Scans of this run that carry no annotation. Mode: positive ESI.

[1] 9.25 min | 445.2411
85.1041:72 89.0597:88 119.0888:59 136.0849:79 151.0706:98 166.0982:115 199.0786:151 203.1059:108 220.8901:62 227.0697:105 233.0668:111 236.1105:124 266.9894:72 279.2270:72 311.2936:157 312.2943:167 328.1339:69 341.1901:85 342.2032:105 399.2433:269 419.1862:52 426.3174:151 428.3726:92 442.4561:98 443.2080:62 443.2525:72 443.3304:979 443.4640:190 445.2431:999

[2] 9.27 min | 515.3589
89.0636:164 90.0611:82 98.9837:94 140.1178:67 176.9622:70 190.8925:73 204.1786:70 237.1107:91 240.2641:67 245.1974:76 256.0988:73 270.2732:70 278.9568:76 292.2436:58 302.2795:70 308.2076:55 371.2452:52 391.7546:73 402.3050:67 405.1806:49 415.0848:76 418.7151:49 422.4749:97 460.4188:55 470.3096:52 470.5135:70 512.5062:261 513.3925:134 513.8455:52 515.3610:999

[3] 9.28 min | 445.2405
87.0453:70 161.1422:93 183.0609:56 199.0706:56 201.0542:42 240.9906:70 302.9573:70 310.2740:49 311.2987:77 317.3018:40 360.0207:63 389.3019:65 392.0238:44 399.2348:100 399.2824:58 400.2402:54 403.2433:65 403.3683:68 404.3804:42 426.2762:51 428.1106:47 442.3434:112 443.3343:670 443.4320:72 445.2346:999

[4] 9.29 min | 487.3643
133.0893:83 158.1530:55 159.1392:138 189.0330:127 195.1115:96 199.0541:65 212.2342:83 238.9157:65 240.0653:110 240.2721:141 284.3145:86 313.2805:121 321.1190:86 328.0994:72 349.0368:100 394.4435:107 395.2211:65 429.3275:83 437.1977:55 439.0223:96 468.3442:69 482.4066:59 485.3375:86 485.3759:90 487.3598:999

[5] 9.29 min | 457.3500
95.0833:517 123.0765:446 153.0056:428 162.1277:696 171.0126:999 188.0367:446 190.0893:357 190.9092:482 193.0704:482 198.1817:553 204.1736:357 212.2372:392 219.0121:749 219.1416:589 239.0868:464 270.2475:303 289.1529:464 294.8133:285 312.2965:357 318.1260:856 322.7057:464 336.3062:731 358.8568:303 363.1042:303 366.4011:785 367.4152:856 399.3280:285 401.2501:589 411.2762:339 429.0844:464 443.2534:339 454.3219:374

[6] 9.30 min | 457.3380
115.0748:517 136.0723:413 142.0265:344 154.9662:413 175.0697:620 177.1125:431 181.1057:689 188.0403:517 190.1222:534 190.8993:655 191.1269:276 286.2318:413 293.1985:620 313.2833:637 339.1234:310 357.7193:293 362.7383:293 365.7898:413 367.3864:413 386.7521:448 391.7571:431 392.2918:413 399.2253:379 410.2100:344 415.2181:534 436.9141:448 437.4142:655 441.3335:362 454.3957:500 455.3312:999

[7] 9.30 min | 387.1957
80.9492:52 135.1153:114 165.1162:75 167.1447:98 180.9553:65 195.1187:68 219.9972:59 225.0405:101 269.2386:55 284.8116:91 298.2805:85 318.8517:68 324.3253:88 330.1042:88 339.1762:111 339.3460:78 341.2000:247 365.1899:85 370.1821:68 385.1487:91 385.2494:355 385.2963:277 385.3512:156 387.2013:999

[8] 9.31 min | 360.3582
91.0541:256 119.0871:48 147.1937:46 149.0224:40 149.1339:36 207.0808:46 225.0216:48 227.1999:66 255.2135:48 268.2984:432 269.2429:56 269.3051:120 279.0929:54 291.0626:80 313.0628:80 319.1939:36 341.2801:36 345.2824:58 358.2666:82 358.3313:54 358.3634:74 360.3614:999

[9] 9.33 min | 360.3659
91.0534:31 119.0833:61 136.0453:42 178.9747:25 179.0849:25 184.8866:24 203.1022:29 226.9245:30 233.0349:30 240.2719:45 248.0872:36 268.2991:174 269.3059:42 292.8951:34 353.2292:29 358.2234:37 358.3132:20 358.3766:49 360.3619:999

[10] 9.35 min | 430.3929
93.0765:75 98.9836:132 119.9757:81 151.0735:113 154.1292:56 159.0759:89 163.1116:91 165.0885:121 167.0706:121 173.0933:56 178.1020:81 179.1049:70 185.1241:75 188.1440:62 189.1613:121 207.1014:54 231.7893:51 234.1134:107 269.1056:78 302.1529:62 305.2111:97 308.1318:54 309.2836:132 310.2762:107 311.2600:59 311.2927:999 312.2837:70 332.9964:48 365.8120:83 374.7245:113 380.7971:62 427.3011:118 427.3643:67 428.2968:110 428.3839:137 430.3897:585

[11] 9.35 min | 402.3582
130.0494:49 132.0022:57 153.0502:80 168.1252:71 204.0416:71 216.0827:54 270.8669:68 278.2616:74 283.2612:999 284.2673:237 295.2841:68 311.2960:308 316.1298:51 324.1498:83 399.2991:49 400.2485:146 400.3054:120 400.3748:88 402.3633:748

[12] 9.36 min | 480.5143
85.1021:52 87.0434:84 89.0567:58 98.9838:125 124.9246:33 138.0203:38 142.9617:40 159.1124:45 204.0895:43 204.1518:29 208.9109:48 210.1129:58 227.1766:41 228.2343:46 256.2643:43 261.1321:38 299.3115:53 307.3168:40 311.1249:69 326.3296:45 328.2282:34 362.9880:31 375.3061:40 398.7079:38 400.2986:31 400.3322:67 422.1982:34 433.9729:83 435.0396:38 436.3683:31 441.2621:38 462.2679:38 470.8584:43 478.3353:34 478.4380:65 480.5167:999

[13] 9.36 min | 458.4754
82.0214:685 91.0542:431 108.0771:431 115.0741:333 155.1040:411 159.1160:666 173.0172:352 211.2417:646 212.2262:313 228.2072:607 237.0787:352 251.0824:489 270.2435:333 273.2135:450 289.1576:431 316.1898:489 337.0923:372 366.4041:764 367.4137:392 377.3329:450 431.0586:470 433.0521:999 455.3206:392 456.4354:666

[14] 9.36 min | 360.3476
91.0577:624 92.0555:999 190.8948:303 215.1474:517 268.2959:999 269.2495:446 269.3122:624 284.0326:357 319.8393:321 358.2600:392 358.3562:588

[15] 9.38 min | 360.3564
88.0768:468 91.0552:658 119.0894:594 137.1350:468 190.8898:291 224.1693:329 241.2615:266 268.2917:999 307.1281:354 308.9110:405 345.3650:531 348.7737:202 358.3591:215

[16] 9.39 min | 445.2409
107.9655:51 117.0919:75 135.0832:67 145.1195:60 147.0981:53 159.1208:72 225.0446:48 242.1388:58 299.0609:41 310.2823:65 311.2974:46 325.2729:48 341.1864:82 343.2140:77 353.2267:48 374.9510:53 385.9760:43 399.2357:113 400.2535:48 407.2551:41 413.3248:51 414.9404:46 426.2419:82 438.1611:67 441.3216:51 442.4507:53 443.1488:53 443.3300:522 443.4560:63 445.2382:999

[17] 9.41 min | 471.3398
102.0605:684 109.1028:526 152.9994:447 155.1799:868 156.0649:868 157.9881:947 213.0603:736 213.1504:526 243.1930:579 347.1782:762 375.8215:736 388.4020:684 426.3755:526 435.1855:815 435.3813:526 468.3753:631 469.2113:500 469.3242:552 469.3564:999

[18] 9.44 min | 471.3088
81.0696:639 104.9939:999 105.9966:539 267.1349:699 303.1226:360 426.7591:539 429.0641:639 449.5171:619 468.3847:380 469.3241:539 469.3941:859

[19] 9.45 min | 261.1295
174.0732:54 208.8853:50 218.1138:50 218.8601:70 219.0941:117 249.0608:54 254.8881:70 254.9641:43 261.1308:999

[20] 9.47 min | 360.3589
91.0540:153 110.1019:38 113.9611:23 135.0785:24 149.0204:25 190.9044:21 249.1448:22 255.1551:23 268.2994:202 288.0718:20 312.0302:50 358.2603:19 358.3682:44 360.3640:999

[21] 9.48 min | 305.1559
87.0047:126 92.0576:97 175.0812:74 188.9215:94 190.0855:71 232.1120:65 238.9066:68 252.9068:61 289.1576:100 303.1385:94 305.1584:999

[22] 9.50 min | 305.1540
85.0636:874 98.9770:905 106.0881:687 138.9042:593 139.0527:780 149.0029:999 162.9701:718 170.9099:937 187.1005:749 192.8922:687 205.0916:500 211.9326:843 220.8997:624 241.2803:905 283.1801:531

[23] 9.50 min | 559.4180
95.0831:325 99.0845:424 103.0381:374 106.0641:337 109.1002:337 123.0556:337 124.0874:637 133.0964:399 173.0776:312 177.1682:374 184.1065:387 206.1388:374 226.9683:312 264.2702:325 265.2563:674 281.0219:374 283.2695:637 337.0097:462 371.2325:437 385.1640:312 388.1792:424 390.4400:325 411.2623:462 457.2809:999 473.2860:337 491.3441:337 515.3352:574 529.1519:337 531.9987:399 539.0164:449 541.3901:399 556.3062:374 556.3778:525 556.4513:462 557.3749:974 557.4396:449

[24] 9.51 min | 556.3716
87.0444:514 115.0671:252 124.0865:999 133.0923:271 149.0434:310 170.0541:252 177.0936:301 195.1235:242 199.1414:359 203.1283:301 221.1337:310 240.9935:262 243.1290:281 262.0862:291 264.2764:359 269.2321:301 281.0626:281 281.2431:417 284.2672:301 286.0082:252 299.0672:359 299.2484:427 322.2229:320 330.2653:252 515.3141:252 531.3151:301 537.4140:271 539.1332:301 553.2891:330 553.3621:553 553.5637:281 553.8456:291 554.3872:504 554.4351:921 554.8632:301 556.3646:999

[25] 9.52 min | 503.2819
116.0012:72 117.0898:85 123.0782:72 167.0953:72 229.0908:69 236.9268:102 262.9632:74 275.0856:77 277.1316:69 283.2553:72 285.2283:61 289.0956:77 300.1488:99 311.3052:105 354.9940:61 356.9925:72 366.2239:69 374.9413:72 389.7538:124 408.1055:88 409.0995:52 419.2346:66 425.2078:44 435.1398:61 457.2811:121 471.3331:52 500.4353:61 501.0583:47 501.1868:77 501.2896:63 501.3459:350 501.3793:828 503.2807:999

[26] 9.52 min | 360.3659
91.0553:198 104.0725:37 111.1155:55 119.0960:40 133.0829:31 243.2839:32 268.3007:341 269.3062:118 285.1335:51 290.8255:35 305.1787:35 315.2131:46 326.1782:52 351.7796:37 358.1918:31 358.2604:63 358.2979:34 360.3614:999

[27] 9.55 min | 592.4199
87.0442:79 87.0567:93 175.1269:70 202.0563:87 236.2350:70 243.1139:64 250.8792:87 265.1565:73 266.2896:73 284.2663:117 285.0067:73 298.6873:90 310.3086:181 311.3039:186 312.2916:61 314.9386:82 327.3345:172 345.2687:70 349.2644:82 355.0741:70 359.7325:108 409.3416:67 455.3367:117 458.4652:111 477.2321:61 488.3353:73 517.2823:64 533.2310:70 589.2911:79 589.3806:230 589.4276:999 589.5733:64 590.3481:210 590.4166:215 592.4193:242

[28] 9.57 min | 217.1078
88.0739:44 133.9271:66 174.1877:110 203.1278:102 217.1066:999

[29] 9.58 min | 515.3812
99.9890:262 143.1095:330 153.0887:262 175.0933:254 197.1328:296 200.0915:135 209.9159:338 241.2744:508 251.2076:220 258.2704:178 290.1643:203 313.1982:271 321.1411:237 325.2495:212 329.8517:212 332.9330:279 343.1904:203 354.8667:135 422.4723:999 423.4821:660 424.4892:178 443.0362:212 470.3144:169 473.3554:169 476.3919:178 496.1458:296 508.2996:135 510.3505:152 512.4540:144 512.5012:576 513.3025:237 513.3539:178 513.5186:432

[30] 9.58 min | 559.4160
87.0453:999 90.9762:252 98.9833:421 124.0863:599 175.0939:252 192.1127:326 201.1156:631 225.0644:263 244.0853:294 261.1641:252 264.8225:284 267.1757:305 273.1904:263 289.1152:305 292.9198:252 312.2999:326 315.3869:231 353.2538:316 371.3253:242 388.1405:305 392.3786:242 416.2285:263 457.2379:242 459.2874:421 474.2936:305 483.2824:305 487.3088:284 514.9647:273 515.2958:515 516.3191:557 517.3081:231 536.8577:347 556.3708:726 556.4507:326 556.5179:389 557.3162:294

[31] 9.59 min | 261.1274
206.1082:80 208.8810:176 213.8936:137 231.0285:112 232.0261:47 236.8757:60 243.1365:63 247.8907:63 261.1302:999

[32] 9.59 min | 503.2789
115.9581:71 121.0345:55 129.0477:48 141.0586:50 151.0757:137 151.9802:53 161.1364:62 179.0596:44 200.0682:55 243.1592:44 281.1673:66 287.8247:55 314.0991:60 333.1731:99 342.2029:46 354.2237:101 368.1291:71 399.2415:82 400.2367:76 407.3108:60 411.2662:48 414.2257:60 424.3631:80 441.8416:48 457.2249:48 457.2770:261 457.3974:55 460.1266:39 463.0298:69 500.2758:41 500.3523:39 500.9025:46 501.2643:50 501.3779:832 501.4644:41 503.2851:999

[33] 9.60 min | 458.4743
89.0547:88 112.0076:84 115.0363:108 121.0145:108 152.1017:76 172.0123:68 173.0076:128 175.0773:128 190.9008:96 200.1999:152 205.1246:136 208.9143:92 212.2382:349 229.0652:96 239.1105:80 274.0834:76 283.2545:80 291.8307:84 297.0930:120 301.1428:136 327.1582:76 339.3257:112 366.4033:365 367.4062:361 383.2045:128 396.8079:80 399.0739:112 411.2687:92 412.2676:84 451.8945:116 455.3364:100 455.3641:112 456.3103:84 456.4897:68 458.4685:999

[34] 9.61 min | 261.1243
90.9740:744 190.0511:581 203.0934:418 207.1992:744 216.1083:860 226.9013:535 232.8995:395 241.8826:999 251.9084:395 259.2446:511

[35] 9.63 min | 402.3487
115.9630:78 120.1026:61 140.0670:70 165.1249:98 190.8992:46 203.0748:43 249.1380:41 250.0451:65 264.8721:41 267.2612:52 283.2227:128 283.2628:999 284.2238:41 284.2686:96 287.2054:43 299.3434:43 311.2985:241 312.2691:48 320.1707:65 367.0110:124 375.9013:50 377.3446:41 399.2876:52 400.2113:91 400.3164:56 400.3756:176

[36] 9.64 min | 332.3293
80.9470:105 91.0546:187 123.0904:102 137.0879:118 183.9455:138 240.2661:285 241.2729:75 270.2139:59 284.8950:79 330.1531:147 330.3255:75 332.3279:999

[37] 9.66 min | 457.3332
89.0571:139 91.0510:379 155.0195:126 167.0726:171 195.1282:228 208.1449:114 212.2325:240 213.2386:278 223.1026:101 230.0706:158 235.0827:152 289.1566:164 290.1563:139 305.1193:133 329.7862:101 337.2944:152 339.3181:158 351.7044:158 366.4089:999 381.9155:171 387.2419:190 409.4165:133 413.2096:259 421.2968:108 455.2553:145 455.3298:228

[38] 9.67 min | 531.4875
151.0766:66 190.9017:69 222.9742:63 231.0363:49 233.1770:66 236.0518:63 255.2382:63 265.9429:46 272.2814:46 274.8023:63 276.2044:69 277.2128:49 284.3246:69 307.2749:49 316.2663:69 338.3029:46 369.3083:63 380.7265:52 396.3122:92 414.0246:77 415.9704:75 426.3267:98 441.8389:63 449.1913:72 455.0844:52 480.3832:89 505.8479:69 523.6475:60 528.2703:66 528.3759:100 528.4258:49 529.2921:112 529.3862:172 531.4910:999

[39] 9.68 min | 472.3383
90.9770:105 156.1018:131 171.1331:101 184.0832:140 187.1079:153 215.1221:70 223.9293:123 224.1192:123 283.2650:140 301.8494:92 302.8207:145 311.3103:101 343.1802:105 379.2756:101 379.3063:92 412.9958:145 416.1814:70 428.1733:131 430.7430:92 449.8617:131 462.7766:105 469.3040:83 469.3528:149 470.3284:101 470.3990:149 472.3331:999

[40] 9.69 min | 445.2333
90.9763:92 118.0932:84 143.0116:67 179.0694:159 184.8885:121 191.1399:92 206.9378:146 212.1485:109 277.0009:67 307.0599:138 309.1415:138 309.2080:79 310.2819:159 312.3114:205 312.9908:67 360.2462:96 385.8045:79 391.2388:75 399.1883:159 399.2313:376 437.1903:92 442.3474:159 442.3836:88 443.1490:105 443.2086:205 443.2994:803 443.3295:999 443.4424:205

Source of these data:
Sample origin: Homo sapiens
Mass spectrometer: maXis
Study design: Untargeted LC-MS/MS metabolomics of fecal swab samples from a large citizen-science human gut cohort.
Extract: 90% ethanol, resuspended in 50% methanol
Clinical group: unhealthy (not otherwise specified)
Material: feces
Study: AmericanGut3K dataset
